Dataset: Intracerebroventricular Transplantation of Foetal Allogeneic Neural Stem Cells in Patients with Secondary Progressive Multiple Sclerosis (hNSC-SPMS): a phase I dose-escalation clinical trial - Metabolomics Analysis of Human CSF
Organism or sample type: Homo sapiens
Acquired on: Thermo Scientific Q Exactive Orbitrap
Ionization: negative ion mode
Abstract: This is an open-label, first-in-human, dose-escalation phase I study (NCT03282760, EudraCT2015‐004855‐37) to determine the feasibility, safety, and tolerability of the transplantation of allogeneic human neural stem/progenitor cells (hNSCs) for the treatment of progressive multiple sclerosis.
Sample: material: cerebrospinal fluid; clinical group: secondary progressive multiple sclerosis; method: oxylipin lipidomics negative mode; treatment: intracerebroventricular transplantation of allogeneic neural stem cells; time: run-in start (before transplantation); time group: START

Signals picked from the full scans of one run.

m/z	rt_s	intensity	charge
150.4967	264	7.1e4	-
166.2632	264	3.2e5	-
427.0677	264	2.5e5	-
632.0358	264	1.9e5	-
169.0157	264	1.8e5	-
136.9720	264	1.7e5	-
179.0190	264	1.5e5	-
532.0198	264	1.2e5	-
233.0280	264	1.2e5	-
409.0216	264	1.2e5	-
193.0352	264	1.1e5	-
195.0144	264	1.1e5	-
212.0452	264	1.1e5	-
241.1807	264	1.0e5	-
151.9873	264	9.0e4	-
455.0725	264	7.6e4	-
213.0248	264	7.5e4	-
323.1686	264	7.3e4	-
478.1294	264	7.0e4	-
411.0190	264	6.1e4	-
168.0189	264	2.2e5	-
390.0945	264	1.8e5	-
487.0218	264	1.0e5	-
106.0397	264	8.1e4	-
465.1104	264	7.5e4	-
213.0425	264	6.8e4	-
358.9933	265	1.5e5	-
240.0636	265	1.5e5	-
164.4239	265	1.4e5	-
165.6586	265	1.2e5	-
101.9324	265	7.1e4	-
505.0516	265	5.8e4	-
132.9762	265	5.5e4	-
595.1211	265	5.2e4	-
729.1788	265	8.1e4	-
156.9800	265	6.7e4	-
633.0368	265	5.7e4	-
250.1448	266	1.2e5	-
165.8150	266	7.3e4	-
349.2361	266	5.8e4	-
729.3652	266	4.7e4	-
498.0933	266	4.5e4	-
541.0367	266	4.2e4	-
201.0373	266	4.1e4	-
237.0437	266	3.6e4	-
499.0900	266	6.4e4	-
583.1386	266	5.8e4	-
227.1649	266	4.1e4	-
160.8919	266	3.9e4	-
125.0708	266	3.6e4	-
187.1333	266	3.4e4	-
134.0347	266	3.3e4	-
551.1481	266	3.0e4	-
243.1598	266	2.7e4	-
645.0661	267	2.5e5	1
635.0369	267	1.5e5	1
523.0619	267	1.0e5	-
377.0209	267	5.8e4	-
409.2724	267	5.0e4	-
283.2644	267	4.7e4	-
399.2750	267	3.2e4	-
133.0395	267	2.6e4	-
583.4330	267	9.2e4	-
185.1176	267	6.4e4	-
215.0093	267	3.8e4	-
503.0488	267	3.2e4	-
116.9195	267	2.6e4	-
379.1560	267	2.6e5	1
108.0441	267	3.3e4	-
165.8185	267	2.4e4	-
148.8203	268	8.6e4	-
314.1678	268	5.2e4	-
507.1042	268	5.0e4	-
118.9256	268	3.2e4	-
485.0544	268	4.8e4	-
350.9704	268	3.1e5	-
701.2528	268	3.0e5	1
452.0720	268	2.9e5	1
208.9751	268	2.7e5	-
761.1511	268	2.6e5	1
539.0942	268	2.3e5	1
226.9864	268	2.3e5	-
465.0923	268	2.3e5	1
477.0932	268	2.2e5	-
503.0691	268	2.1e5	1
360.0832	268	2.1e5	-
434.1294	268	2.0e5	-
465.0554	268	1.9e5	-
689.1113	268	1.8e5	1
274.9717	268	1.6e5	-
527.0197	268	1.5e5	1
305.9639	268	1.3e5	-
306.9613	268	1.2e5	-
634.0152	268	1.1e5	-
491.0900	268	1.0e5	-
487.0541	268	1.0e5	-
483.0595	268	1.0e5	-
717.1053	268	9.6e4	-
390.2621	268	9.4e4	-
469.0434	268	9.1e4	-
302.0230	268	9.1e4	-
266.9632	268	9.0e4	-
718.1058	268	8.5e4	-
467.0547	268	8.4e4	-
667.0480	268	8.2e4	-
369.1271	268	8.0e4	-
102.9554	268	7.9e4	-
313.1749	268	7.8e4	-
388.8590	268	7.0e4	-
558.9896	268	6.4e4	-
535.1343	268	6.3e4	-
641.1078	268	6.2e4	-
525.0552	268	5.8e4	-
530.0040	268	5.7e4	-
233.9239	268	5.5e4	-
162.0188	268	4.7e4	-
434.1428	268	1.6e5	-
180.9723	268	1.6e5	-
507.1392	268	1.5e5	1
389.2807	268	1.3e5	-
417.0709	268	1.3e5	-
363.0423	268	1.2e5	-
478.0917	268	1.2e5	-
466.0553	268	1.0e5	-
474.0935	268	9.8e4	-
287.0444	268	9.8e4	-
244.9971	268	9.3e4	-
128.9584	268	6.9e4	-
489.1099	268	6.3e4	-
653.0879	268	6.1e4	-
473.0297	268	5.5e4	-
154.9463	268	5.0e4	-
102.7794	268	4.7e4	-
655.0688	268	4.0e4	-
584.4361	268	3.9e4	-
378.0210	268	3.7e4	-
144.0655	268	3.6e4	-
154.9953	268	3.3e4	-
160.9976	268	2.3e4	-
302.9852	269	8.0e4	-
525.0385	269	6.1e4	-
443.0125	269	5.8e4	-
534.9656	269	4.9e4	-
125.0344	269	3.3e4	-
301.0056	269	2.1e5	-
433.0133	269	1.3e5	1
488.1077	269	9.7e4	-
501.0512	269	8.2e4	-
491.1076	269	7.1e4	-
503.0498	269	4.4e4	-
447.0816	269	3.8e4	-
397.2260	269	2.9e5	1
523.0616	270	1.8e5	1
569.0670	270	6.9e4	-
227.1650	270	3.6e4	-
505.1248	270	3.6e4	-
421.2272	270	2.5e5	-
441.2522	270	1.4e5	-
656.1603	270	8.7e4	-
451.0230	270	8.5e4	-
313.2385	270	8.1e4	-
465.1109	270	4.4e4	-
145.0859	270	3.9e4	-
183.0111	270	3.0e4	-
169.0973	270	2.7e4	-
409.2727	270	5.8e4	-
729.4801	270	4.3e4	-
411.2698	270	2.5e4	-
493.0709	271	5.7e4	1
479.0183	271	4.4e4	-
313.0432	271	3.7e4	-
168.1021	271	3.1e4	-
160.9727	271	2.9e4	-
134.0348	271	2.6e4	-
185.0813	271	2.5e4	-
283.2281	271	2.3e4	-
227.2014	271	2.1e4	-
447.0644	271	3.0e5	1
409.0219	271	1.2e5	1
463.0779	271	5.9e4	-
423.0437	271	5.3e4	-
594.1232	271	3.9e4	-
164.0821	271	3.6e4	-
157.0973	271	3.6e4	-
167.0816	271	2.9e4	-
215.0922	271	2.2e4	-
450.3585	271	2.1e4	-
298.2467	271	2.4e4	-
439.1531	271	2.1e4	-
151.0867	271	2.1e4	-
125.0708	272	3.0e4	-
285.2072	272	2.2e4	-
132.9223	272	2.0e4	-
571.1116	272	2.8e4	-
345.1322	273	5.9e4	-
213.1491	273	5.4e4	-
446.0853	273	4.6e4	-
164.8206	273	4.6e4	-
291.2003	273	4.2e4	-
327.0942	273	3.5e4	-
249.9781	273	3.3e4	-
499.0722	273	3.2e4	-
501.0701	273	2.2e4	-
595.1218	273	2.2e4	-
171.0656	273	2.1e4	-
341.2698	273	6.2e4	1
525.0407	273	5.2e4	1
303.9889	273	3.4e4	-
789.4226	273	2.6e4	1
315.2542	273	2.6e4	-
612.3312	273	2.3e4	-
182.0815	273	2.8e4	-
385.2599	273	2.3e4	-
485.0203	274	3.8e4	-
229.1805	274	2.2e4	-
487.0178	274	2.0e4	-
134.8935	274	2.0e4	-
407.2572	275	1.8e5	1
405.0351	275	3.3e4	-
179.0557	275	3.2e4	-
138.0549	275	3.1e4	-
164.9265	275	2.7e4	-
463.0600	275	2.2e4	-
225.0073	275	2.8e5	-
373.1632	275	2.4e4	-
148.9792	275	2.1e4	-
409.2729	275	9.6e4	1
463.2340	275	6.1e4	-
523.0624	275	6.1e4	-
226.0066	275	3.9e4	-
305.1760	276	2.1e5	1
503.2864	276	3.4e4	-
158.8922	276	2.8e4	-
242.9433	276	2.4e4	-
121.0395	276	3.5e4	-
291.0162	276	2.8e4	-
577.0863	276	2.6e4	-
224.0321	276	9.5e4	-
149.0710	276	4.3e4	-
307.0474	276	3.9e4	-
233.0281	276	3.6e4	-
583.4333	276	3.4e4	-
295.2282	276	2.5e4	-
173.0298	276	2.2e4	-
588.3313	277	7.8e4	1
425.0712	277	7.0e4	1
317.0543	277	6.1e4	-
424.0745	277	4.6e4	-
365.0347	277	3.4e4	-
300.0431	277	1.2e5	1
243.1965	277	1.0e5	1
316.0572	277	8.2e4	-
524.2783	277	6.8e4	1
301.0406	277	5.1e4	-
199.1697	277	2.6e4	-
433.0121	278	8.0e4	-
479.0177	278	5.6e4	1
564.3578	278	2.9e4	-
479.3016	278	2.4e4	-
270.2156	278	2.2e4	-
323.1900	278	1.3e5	1
683.0930	278	2.5e4	1
337.1847	278	2.3e4	-
159.0085	278	2.1e4	-
373.0632	278	2.0e4	-
645.0661	278	2.7e5	1
667.0484	278	1.3e5	1
418.9583	278	1.2e5	1
689.0929	278	8.9e4	1
759.0438	278	7.5e4	1
576.9975	278	5.5e4	1
662.0561	278	4.6e4	1
581.0498	278	3.9e4	1
713.0531	278	3.5e4	1
569.0678	278	2.6e4	-
735.0357	278	2.0e4	-
335.1901	279	6.8e4	-
205.1593	279	5.4e4	-
127.0389	279	2.3e4	-
283.2644	279	5.0e4	-
403.0922	280	6.0e4	1
564.3309	280	5.8e4	1
499.0722	280	4.1e4	1
449.0978	280	3.7e4	1
283.9943	280	3.0e4	-
112.0391	280	2.5e4	-
222.6788	280	2.4e4	-
149.0956	280	2.3e4	-
183.0767	280	2.0e4	-
583.1196	280	3.2e5	1
241.0389	280	2.3e5	-
573.0909	280	1.9e5	1
537.1142	280	6.0e4	1
379.1891	280	5.0e4	-
627.1463	280	4.3e4	1
242.0377	280	3.2e4	-
243.0356	280	2.3e4	-
161.8931	280	2.3e4	-
600.1096	280	2.2e4	-
436.2555	280	2.1e4	-
284.9919	280	2.0e4	-
297.2436	281	9.3e4	-
317.0370	281	6.9e4	-
399.2753	281	4.4e4	-
289.9370	281	3.4e4	-
146.9224	281	3.0e4	-
379.2685	281	2.4e4	-
425.1098	281	2.2e4	-
393.1720	281	2.4e5	1
527.0207	281	6.4e4	1
500.2786	281	3.0e4	-
507.0495	281	2.9e4	-
255.1966	282	4.4e4	-
160.8918	282	4.0e4	-
506.0517	282	3.8e4	-
367.2451	282	2.8e4	-
436.9709	282	2.0e4	-
495.0492	282	3.2e5	1
299.2593	282	1.9e5	1
449.0435	282	1.0e5	-
485.0202	282	7.2e4	1
383.1431	282	6.0e4	-
154.0863	282	4.2e4	-
461.1588	282	3.5e4	-
451.0409	282	2.1e4	-
361.1668	282	6.1e4	-
259.1191	282	5.7e4	-
560.3808	282	2.1e4	-
367.2162	283	6.6e4	-
389.0414	283	4.7e4	1
653.3019	283	4.1e4	-
493.0697	283	1.4e5	1
483.0409	283	4.2e4	-
327.2542	283	3.4e4	-
143.0452	284	4.7e4	-
499.0722	284	5.3e4	1
509.1005	285	3.5e4	-
411.2424	285	2.5e4	-
379.1435	285	2.4e4	-
523.0622	286	3.3e5	1
333.1380	286	3.3e4	-
451.0230	286	2.6e4	-
559.0396	286	2.4e4	-
271.2281	286	1.1e5	1
331.2127	286	5.1e4	-
376.0423	286	2.6e4	-
295.0318	286	2.4e4	-
659.1184	286	1.6e5	1
525.0412	286	1.0e5	1
649.0894	286	6.8e4	1
571.0467	286	2.9e4	-
595.1010	286	2.8e4	1
434.9912	286	2.8e4	-
159.0085	286	2.5e4	-
613.1133	286	2.4e4	-
305.2155	286	2.4e4	-
561.0179	286	2.4e4	-
583.0289	287	2.3e4	-
493.1241	288	2.1e5	1
685.1159	288	1.1e5	1
417.0710	288	4.5e4	-
744.1403	288	2.9e4	-
569.4440	288	2.4e4	-
463.0599	288	2.3e4	-
407.0859	288	2.1e5	1
387.0610	288	8.7e4	-
477.0752	288	7.8e4	-
339.2905	288	7.7e4	-
314.0419	288	6.6e4	-
317.1968	288	5.6e4	-
471.0801	288	4.5e4	-
313.0423	288	2.8e5	-
527.0203	288	1.3e5	-
505.0518	288	9.7e4	-
615.0743	288	6.2e4	-
567.4379	289	3.1e5	-
613.0760	289	2.1e5	-
140.0706	289	9.9e4	-
242.0385	289	2.2e5	-
239.6690	289	2.1e5	-
450.0617	289	1.2e5	-
375.0245	289	1.1e5	-
133.9848	289	1.1e5	-
135.0471	289	3.2e5	-
223.6761	289	2.7e5	-
226.0069	289	2.4e5	-
431.0326	289	2.3e5	-
243.0353	289	1.6e5	-
240.6684	289	1.6e5	-
422.1905	289	1.5e5	-
307.0348	289	1.5e5	-
207.0870	289	1.4e5	-
433.0118	289	1.3e5	-
126.0548	289	1.2e5	-
222.3171	289	1.1e5	-
157.0861	289	7.0e4	-
118.9611	290	3.0e5	-
221.0486	290	2.4e5	-
227.0037	290	1.6e5	-
147.0292	290	1.3e5	-
